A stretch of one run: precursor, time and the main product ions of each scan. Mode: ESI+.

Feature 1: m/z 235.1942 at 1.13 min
147.1313 41.4, 157.0882 55.1, 159.0960 87.0, 175.0907 48.1, 185.0043 44.4, 189.1065 100.0, 191.1223 71.6, 203.0647 51.8, 205.0021 34.0, 219.0115 36.4

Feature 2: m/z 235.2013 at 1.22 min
131.0983 39.2, 159.0674 91.7, 175.0768 60.6, 176.1106 40.1, 185.0842 42.7, 189.1121 100.0, 191.0967 71.8, 203.0940 53.5, 206.9720 55.8, 218.9791 57.1

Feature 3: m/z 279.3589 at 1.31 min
149.0308 22.8, 177.0503 16.5, 181.0264 24.2, 207.0911 16.8, 208.0833 46.8, 209.0988 17.8, 219.0331 100.0, 219.9827 24.7, 259.7371 16.7, 261.0969 32.7

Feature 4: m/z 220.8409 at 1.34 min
109.1470 47.4, 129.9905 41.4, 145.0703 73.4, 147.0536 50.1, 172.9875 42.1, 191.0602 100.0, 201.0335 53.6, 203.0230 50.2, 203.9521 39.6, 218.8488 65.3

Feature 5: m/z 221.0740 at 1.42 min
109.1465 36.0, 150.1951 25.0, 161.0143 34.8, 175.1600 24.0, 190.9353 56.8, 191.0966 36.7, 193.1474 30.8, 203.0421 100.0, 205.8369 48.5, 209.0426 38.5

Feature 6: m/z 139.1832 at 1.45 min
119.1615 100.0, 128.9489 68.1

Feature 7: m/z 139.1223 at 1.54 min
111.1148 66.0, 131.5996 100.0, 137.1516 95.4

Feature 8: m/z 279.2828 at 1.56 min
173.0626 29.4, 191.1307 29.9, 208.0658 57.9, 209.0797 30.4, 219.0305 100.0, 233.9710 60.5, 259.1108 49.8, 260.0467 36.1, 260.9584 32.6, 262.9523 40.1

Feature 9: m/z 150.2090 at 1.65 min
129.9413 45.8, 130.9864 100.0, 131.8594 75.5, 139.0843 28.4

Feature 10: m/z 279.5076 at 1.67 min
149.0518 25.0, 163.1572 19.8, 180.0622 22.2, 208.0831 44.7, 219.0369 100.0, 219.9811 20.9, 260.1776 20.5, 261.0702 36.2, 262.0982 23.9, 276.8093 20.1

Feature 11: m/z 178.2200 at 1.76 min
150.0924 11.4, 156.8342 6.9, 157.9347 22.9, 158.8779 100.0, 159.0537 20.2, 159.9292 13.5

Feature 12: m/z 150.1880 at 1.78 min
116.9837 36.8, 130.0213 29.2, 131.0033 100.0, 139.1155 14.9

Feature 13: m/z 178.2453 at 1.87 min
130.9508 9.2, 150.1170 16.1, 157.9369 21.4, 158.9473 100.0, 159.9601 9.6, 160.9389 5.9, 169.1299 5.8, 176.1790 3.5

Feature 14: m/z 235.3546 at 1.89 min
157.1066 47.7, 159.1474 100.0, 175.0758 43.0, 185.1408 37.8, 189.1006 86.5, 189.9627 34.4, 191.1245 53.7, 207.0233 40.4, 217.1092 57.4, 219.0307 32.2

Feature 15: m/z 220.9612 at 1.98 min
146.9888 51.1, 149.1145 40.6, 173.2019 42.4, 191.0308 99.5, 196.0812 55.3, 201.1549 100.0, 202.0108 58.4, 203.0283 95.3, 209.0163 46.4, 219.1555 52.5

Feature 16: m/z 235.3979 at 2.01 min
147.1203 30.7, 157.0477 31.1, 159.1202 100.0, 175.1040 79.2, 185.0455 51.3, 189.1177 98.1, 189.9487 41.1, 191.1442 66.9, 207.0423 60.7, 219.0151 40.6

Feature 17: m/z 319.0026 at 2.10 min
211.0269 23.2, 218.9621 17.9, 231.0643 4.9, 257.1451 5.9, 283.1109 29.2, 299.0831 20.1, 299.3308 6.3, 300.0729 8.4, 301.0715 100.0, 302.0654 10.8

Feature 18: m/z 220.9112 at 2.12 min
114.9767 25.7, 160.9688 44.1, 163.0868 24.7, 173.0874 27.2, 176.0532 24.2, 190.9987 97.4, 198.9281 30.5, 201.1332 100.0, 202.9712 51.4, 203.1507 55.7

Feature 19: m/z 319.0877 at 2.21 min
211.0484 13.5, 219.0127 73.3, 231.0794 23.7, 265.1270 17.9, 267.0250 14.8, 283.0975 55.1, 299.1301 91.0, 300.0096 25.1, 301.1229 100.0, 301.9664 19.6

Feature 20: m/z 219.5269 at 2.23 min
121.1057 32.7, 141.9908 36.6, 172.1781 36.5, 175.1158 31.4, 191.0786 100.0, 200.1942 66.5, 201.0441 66.4, 203.1859 64.4, 209.2458 39.7, 216.1788 38.5

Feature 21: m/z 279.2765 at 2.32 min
149.1274 31.7, 161.0751 32.1, 181.0488 26.0, 207.0552 27.8, 208.1065 100.0, 219.0280 63.7, 220.0127 24.2, 259.1431 30.7, 260.0613 30.8, 261.0432 72.5

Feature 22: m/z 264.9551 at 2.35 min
114.0592 23.3, 131.1274 19.9, 149.1243 27.8, 203.1329 27.0, 206.0669 42.7, 223.1125 24.9, 234.9658 39.3, 245.2320 100.0, 247.1765 34.7, 250.1379 22.6

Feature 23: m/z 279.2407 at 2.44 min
181.1034 37.9, 205.1348 36.1, 208.0713 83.3, 209.2033 23.4, 219.1084 100.0, 220.0400 24.5, 242.9887 25.9, 259.0848 64.1, 260.1805 25.8, 261.0267 59.3

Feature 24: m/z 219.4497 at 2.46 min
130.0217 57.4, 131.1154 55.6, 144.9281 46.1, 159.1467 46.1, 175.0528 55.8, 190.9639 100.0, 201.0252 42.8

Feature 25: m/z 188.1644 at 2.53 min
111.1227 13.1, 115.0660 10.2, 125.0714 18.5, 141.0435 8.1, 152.1063 7.6, 153.1149 25.4, 163.9370 8.4, 167.9923 9.1, 170.1332 100.0, 171.0703 22.6

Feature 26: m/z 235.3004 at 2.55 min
147.0959 69.7, 157.1037 51.1, 159.1314 82.6, 175.0788 98.9, 185.0889 44.2, 189.1184 100.0, 189.9810 46.0, 191.0845 90.1, 203.0561 49.8, 206.9609 46.4

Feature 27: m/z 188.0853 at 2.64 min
114.9212 27.8, 125.0729 34.1, 130.0631 14.5, 142.0823 19.0, 142.9626 33.9, 146.9905 7.3, 153.1132 20.1, 158.9474 12.3, 169.0208 11.4, 170.0794 100.0

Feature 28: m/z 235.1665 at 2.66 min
131.0685 46.9, 159.1374 89.0, 175.0787 78.1, 185.0569 49.7, 189.0835 100.0, 191.1117 66.6, 203.0657 76.8, 206.9958 54.3, 217.0562 77.0, 218.9936 68.9

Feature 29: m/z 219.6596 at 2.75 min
148.0218 44.9, 190.9635 24.0, 201.1134 100.0, 202.8831 30.3

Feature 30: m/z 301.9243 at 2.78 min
137.0306 21.7, 166.0704 100.0, 169.0988 6.3, 203.0285 9.2, 217.0375 7.0, 265.0596 20.1, 265.2228 6.0, 282.0663 25.7, 283.1306 49.4, 284.1476 6.9

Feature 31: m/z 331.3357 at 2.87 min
152.1432 5.7, 169.0841 18.2, 219.0308 6.8, 255.1264 5.8, 270.9897 6.2, 311.1534 13.1, 312.1250 12.1, 313.1107 100.0, 313.3033 26.2, 314.1059 20.0

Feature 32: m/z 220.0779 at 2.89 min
161.1322 60.6, 162.0845 20.3, 191.0139 44.2, 191.9196 25.9, 196.8504 38.9, 197.0615 26.8, 201.1646 63.3, 202.0775 100.0, 210.1700 21.7, 217.1771 26.3

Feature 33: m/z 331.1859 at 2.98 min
152.1288 5.6, 169.0835 14.5, 218.9922 6.2, 224.9743 5.1, 311.0643 10.8, 311.9128 6.4, 312.1690 6.3, 313.0795 100.0, 313.3577 13.0, 314.1014 17.0

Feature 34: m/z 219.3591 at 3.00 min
107.0346 52.4, 147.1170 52.2, 172.9697 45.5, 177.0749 50.6, 190.1219 38.7, 191.0194 100.0, 199.1384 68.8, 200.1467 42.4, 200.9825 98.1, 202.0062 82.8

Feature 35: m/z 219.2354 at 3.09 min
131.0528 31.7, 140.9359 52.3, 170.8780 42.9, 173.1201 100.0, 183.1026 28.5, 190.9865 50.4, 199.0698 64.6, 201.1180 42.3, 209.2058 47.4, 215.0221 31.2

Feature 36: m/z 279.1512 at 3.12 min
208.1122 33.8, 209.0717 24.3, 219.0057 100.0, 219.9932 28.2, 249.1316 21.3, 251.0121 24.4, 252.2030 16.3, 259.0710 45.2, 260.1326 40.7, 261.0971 40.9

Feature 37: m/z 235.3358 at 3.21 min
157.0920 37.0, 159.1193 83.3, 175.0620 67.5, 185.0699 44.9, 189.1004 82.3, 189.8962 40.2, 191.1192 100.0, 203.0439 40.9, 217.0721 48.1, 219.0340 37.9

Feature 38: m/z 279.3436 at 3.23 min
121.1080 28.3, 208.0735 100.0, 219.0354 63.2, 220.0077 32.6, 231.1595 40.5, 236.9236 28.0, 243.0756 23.0, 259.1696 30.7, 260.0385 49.6, 260.9893 59.2

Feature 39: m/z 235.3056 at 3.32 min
147.1269 37.4, 157.1528 42.7, 159.1293 84.0, 175.0847 79.5, 185.0867 40.3, 189.1063 98.2, 191.1333 100.0, 203.1077 50.5, 207.0836 51.1, 218.9830 68.1

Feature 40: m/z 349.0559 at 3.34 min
235.9804 38.6, 253.9458 28.8, 289.0012 23.8, 311.0688 57.5, 315.9830 24.2, 320.0400 27.2, 329.1014 100.0, 330.2659 43.0, 331.0663 58.0, 331.9935 27.3

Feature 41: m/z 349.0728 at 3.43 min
172.0034 53.2, 235.9865 73.3, 311.0952 49.9, 315.1520 88.1, 329.2156 100.0, 330.1331 90.5, 331.0073 73.4, 331.2271 59.5, 331.9641 50.6, 347.1768 48.7

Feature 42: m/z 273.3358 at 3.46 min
144.0936 22.3, 195.0824 15.1, 209.0917 18.5, 225.1521 7.4, 237.0611 27.6, 238.0740 7.3, 253.1444 17.8, 253.9861 9.1, 255.0799 100.0, 256.1120 15.4

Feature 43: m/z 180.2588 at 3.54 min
111.9830 3.2, 114.9834 10.7, 135.1465 4.1, 152.0549 14.9, 155.8967 3.0, 160.0146 26.2, 160.9439 9.2, 162.0683 100.0, 163.1678 10.8

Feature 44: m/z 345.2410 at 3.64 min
169.0772 15.7, 170.0700 2.4, 307.0965 3.3, 313.0929 100.0, 314.0729 15.1, 327.1009 11.4, 328.1641 2.3

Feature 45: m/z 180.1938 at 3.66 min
150.1556 26.2, 152.0793 36.4, 155.8967 14.5, 160.0270 100.0, 161.0214 13.8, 162.1048 32.7, 162.9206 18.7, 163.1566 12.7, 176.1200 21.0

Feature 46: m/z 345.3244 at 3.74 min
169.0414 7.4, 313.0851 100.0, 314.0880 22.7, 327.0931 14.0, 328.1611 2.3

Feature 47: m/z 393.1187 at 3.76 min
167.1006 26.6, 267.1182 27.4, 268.1264 100.0, 328.1141 26.0, 328.9775 56.4, 355.0636 30.5, 373.1223 66.1, 374.1105 60.8, 375.2783 65.2, 376.0805 78.2

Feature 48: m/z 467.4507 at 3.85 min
334.1443 60.6, 335.0179 50.3, 390.1074 69.7, 423.2947 68.6, 427.9516 62.8, 433.1416 55.4, 439.0933 52.6, 444.4753 49.3, 449.1568 100.0, 451.1072 65.9

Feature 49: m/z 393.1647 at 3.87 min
149.0091 68.9, 268.1627 100.0, 269.1420 42.1, 278.9996 52.4, 279.1791 34.7, 361.0835 34.9, 373.1475 80.1, 373.9610 65.6, 374.1936 34.8, 375.0763 45.5

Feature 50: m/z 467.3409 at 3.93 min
374.0151 64.4, 421.1480 56.4, 423.1443 94.1, 427.9326 46.2, 430.0427 73.0, 432.0919 48.2, 448.0764 76.9, 449.1975 89.2, 450.0594 62.3, 451.1777 100.0

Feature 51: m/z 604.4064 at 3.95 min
261.0620 4.6, 326.1449 15.1, 342.1806 5.3, 360.1273 18.2, 441.2367 6.3, 461.2421 19.0, 462.1606 5.1, 489.1824 100.0, 490.1849 25.6, 491.1682 5.8

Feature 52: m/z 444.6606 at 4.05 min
211.1129 11.5, 221.0317 9.3, 222.1901 11.4, 232.1139 10.9, 279.1095 9.7, 408.2242 19.2, 426.2834 100.0, 427.2025 30.8, 428.2787 32.7, 429.2859 63.8

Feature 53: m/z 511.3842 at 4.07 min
450.0470 23.4, 467.1969 100.0, 468.1941 25.7, 485.9793 23.5, 492.0447 27.2, 492.7780 22.1, 493.1682 76.1, 494.3428 27.8, 495.0645 39.9, 501.2318 38.9

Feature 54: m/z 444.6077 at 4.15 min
399.0268 17.5, 408.2853 20.4, 410.2115 29.8, 416.2609 28.0, 425.0303 23.5, 425.3435 21.1, 426.2679 100.0, 427.1578 26.0, 427.3615 18.6, 428.3661 29.7

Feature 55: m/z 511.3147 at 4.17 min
331.0698 54.9, 420.3344 77.6, 450.1024 58.0, 467.2098 100.0, 468.0989 58.5, 469.1153 69.4, 474.1250 99.8, 480.9323 47.6, 493.1035 58.3, 494.0446 70.0

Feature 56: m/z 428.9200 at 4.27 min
206.2090 43.4, 215.1000 37.3, 267.1535 35.0, 359.1695 38.5, 398.3073 47.9, 410.2863 100.0, 412.2433 44.6, 413.1838 54.3, 413.4521 39.4, 414.2352 47.2

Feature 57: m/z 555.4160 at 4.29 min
354.9938 40.7, 425.1784 54.5, 449.2909 44.4, 461.0306 36.9, 491.1057 38.2, 511.2160 100.0, 524.6472 41.6, 537.1750 41.8, 538.1693 46.4, 547.3945 54.6

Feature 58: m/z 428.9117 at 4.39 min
203.0530 5.9, 215.0906 6.0, 233.0496 7.0, 275.0479 7.1, 367.0284 13.9, 384.0980 7.5, 409.1624 5.9, 410.2836 11.7, 412.2924 100.0, 413.2099 18.1

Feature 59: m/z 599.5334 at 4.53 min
527.0434 41.6, 539.9088 59.4, 554.0364 39.7, 555.2130 45.5, 561.9343 53.0, 565.0533 70.6, 580.0973 100.0, 581.1798 48.7, 583.1184 55.4, 583.7959 41.2

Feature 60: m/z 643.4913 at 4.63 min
447.2256 87.7, 472.2124 71.8, 579.0082 55.8, 605.9276 79.7, 606.1594 67.0, 624.0174 52.4, 624.4437 77.8, 624.7540 61.1, 625.1580 77.2, 626.1539 100.0

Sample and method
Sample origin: Fungi
Acquired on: amaZon X
Preparation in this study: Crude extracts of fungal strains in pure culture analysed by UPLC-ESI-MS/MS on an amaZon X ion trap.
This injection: method: UPLC-ESI-MS/MS, amaZon X; material: crude extract of pure fungal culture; setting: root endosphere isolate
Project: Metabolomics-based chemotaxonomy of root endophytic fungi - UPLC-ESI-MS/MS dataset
